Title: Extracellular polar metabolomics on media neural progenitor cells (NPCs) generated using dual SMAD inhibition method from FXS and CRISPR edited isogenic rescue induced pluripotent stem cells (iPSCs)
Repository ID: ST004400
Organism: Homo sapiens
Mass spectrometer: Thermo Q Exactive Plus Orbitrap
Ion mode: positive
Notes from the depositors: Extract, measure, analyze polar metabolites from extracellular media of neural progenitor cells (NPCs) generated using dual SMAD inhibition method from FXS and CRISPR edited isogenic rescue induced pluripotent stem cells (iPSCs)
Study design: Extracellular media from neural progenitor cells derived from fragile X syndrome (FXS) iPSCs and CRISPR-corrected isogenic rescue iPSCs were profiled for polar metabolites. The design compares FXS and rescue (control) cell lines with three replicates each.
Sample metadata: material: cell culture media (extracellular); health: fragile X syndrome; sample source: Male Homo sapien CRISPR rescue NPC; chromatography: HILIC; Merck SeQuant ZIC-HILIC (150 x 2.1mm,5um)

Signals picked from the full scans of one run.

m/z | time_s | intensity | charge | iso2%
120.091 | 173 | 6.2e4 | - | -
673.340 | 174 | 1.8e5 | - | -
171.185 | 174 | 1.4e5 | - | -
636.488 | 174 | 6.3e4 | - | -
119.060 | 176 | 4.5e5 | - | -
108.045 | 176 | 5.9e4 | - | -
324.238 | 177 | 8.8e4 | - | -
215.102 | 177 | 8.7e4 | - | -
164.092 | 177 | 7.8e4 | - | -
227.102 | 177 | 5.8e4 | - | -
150.055 | 178 | 6.9e4 | - | -
165.066 | 178 | 6.2e4 | - | -
304.299 | 180 | 5.1e5 | - | -
91.055 | 180 | 5.1e5 | - | -
123.040 | 180 | 4.1e5 | - | -
115.076 | 180 | 1.5e5 | - | -
221.017 | 180 | 1.4e5 | - | -
204.123 | 180 | 1.1e5 | - | -
761.391 | 180 | 1.0e5 | - | -
437.235 | 180 | 8.1e4 | - | -
147.055 | 180 | 7.7e4 | - | -
122.086 | 180 | 7.2e4 | - | -
541.261 | 181 | 3.7e5 | - | -
349.183 | 181 | 1.0e5 | - | -
256.013 | 181 | 7.3e4 | - | -
181.108 | 181 | 6.8e4 | - | -
423.162 | 183 | 1.4e5 | - | -
190.050 | 183 | 1.2e5 | - | -
154.053 | 183 | 9.6e4 | - | -
784.488 | 183 | 9.0e4 | - | -
166.040 | 183 | 7.9e4 | - | -
128.090 | 183 | 7.5e4 | - | -
167.118 | 183 | 6.7e4 | - | -
170.096 | 183 | 6.5e4 | - | -
358.206 | 184 | 2.5e5 | - | -
379.136 | 184 | 2.0e5 | - | -
89.071 | 184 | 1.7e5 | - | -
521.336 | 184 | 1.4e5 | - | -
305.303 | 184 | 1.4e5 | - | -
311.252 | 186 | 1.6e5 | - | -
240.143 | 186 | 9.9e4 | - | -
211.180 | 186 | 8.2e4 | - | -
263.081 | 186 | 8.0e4 | - | -
126.103 | 187 | 3.7e5 | - | -
123.050 | 187 | 2.7e5 | - | -
175.096 | 187 | 1.7e5 | - | -
467.188 | 187 | 1.1e5 | - | -
182.129 | 187 | 9.2e4 | - | -
180.113 | 187 | 7.6e4 | - | -
179.081 | 187 | 7.3e4 | - | -
123.050 | 188 | 5.2e5 | - | -
305.157 | 188 | 2.3e5 | - | -
123.061 | 188 | 2.0e5 | - | -
261.073 | 188 | 1.4e5 | - | -
207.017 | 188 | 1.2e5 | - | -
158.117 | 188 | 9.3e4 | - | -
322.134 | 188 | 8.0e4 | - | -
161.096 | 188 | 7.3e4 | - | -
180.102 | 188 | 6.9e4 | - | -
146.060 | 188 | 6.5e4 | - | -
653.413 | 188 | 6.4e4 | - | -
356.066 | 190 | 2.3e5 | - | -
164.082 | 190 | 1.6e5 | - | -
93.047 | 190 | 1.3e5 | - | -
832.238 | 190 | 1.0e5 | - | -
162.076 | 190 | 9.0e4 | - | -
119.085 | 190 | 9.0e4 | - | -
805.417 | 190 | 8.8e4 | - | -
511.214 | 190 | 8.8e4 | - | -
150.112 | 190 | 5.7e4 | - | -
186.221 | 191 | 2.5e5 | - | -
166.086 | 191 | 1.1e5 | - | -
136.076 | 191 | 7.0e4 | - | -
313.175 | 191 | 6.5e4 | - | -
550.628 | 191 | 6.0e4 | - | -
258.279 | 193 | 3.8e5 | - | -
365.166 | 193 | 1.5e5 | - | -
377.120 | 193 | 1.1e5 | - | -
235.118 | 193 | 1.0e5 | - | -
393.209 | 193 | 8.7e4 | - | -
200.237 | 193 | 7.6e4 | - | -
119.049 | 194 | 2.4e5 | - | -
123.046 | 194 | 1.7e5 | - | -
123.063 | 194 | 1.6e5 | - | -
150.128 | 194 | 1.4e5 | - | -
222.112 | 194 | 1.1e5 | - | -
391.136 | 194 | 9.7e4 | - | -
143.039 | 194 | 9.0e4 | - | -
177.112 | 194 | 7.4e4 | - | -
127.039 | 194 | 7.4e4 | - | -
128.082 | 194 | 7.2e4 | - | -
210.112 | 194 | 7.0e4 | - | -
502.285 | 194 | 6.5e4 | - | -
178.129 | 196 | 3.1e5 | - | -
123.011 | 196 | 1.0e5 | - | -
148.087 | 196 | 9.0e4 | - | -
168.149 | 196 | 6.3e4 | - | -
261.130 | 197 | 2.7e5 | - | -
160.076 | 197 | 1.1e5 | - | -
556.405 | 197 | 8.3e4 | - | -
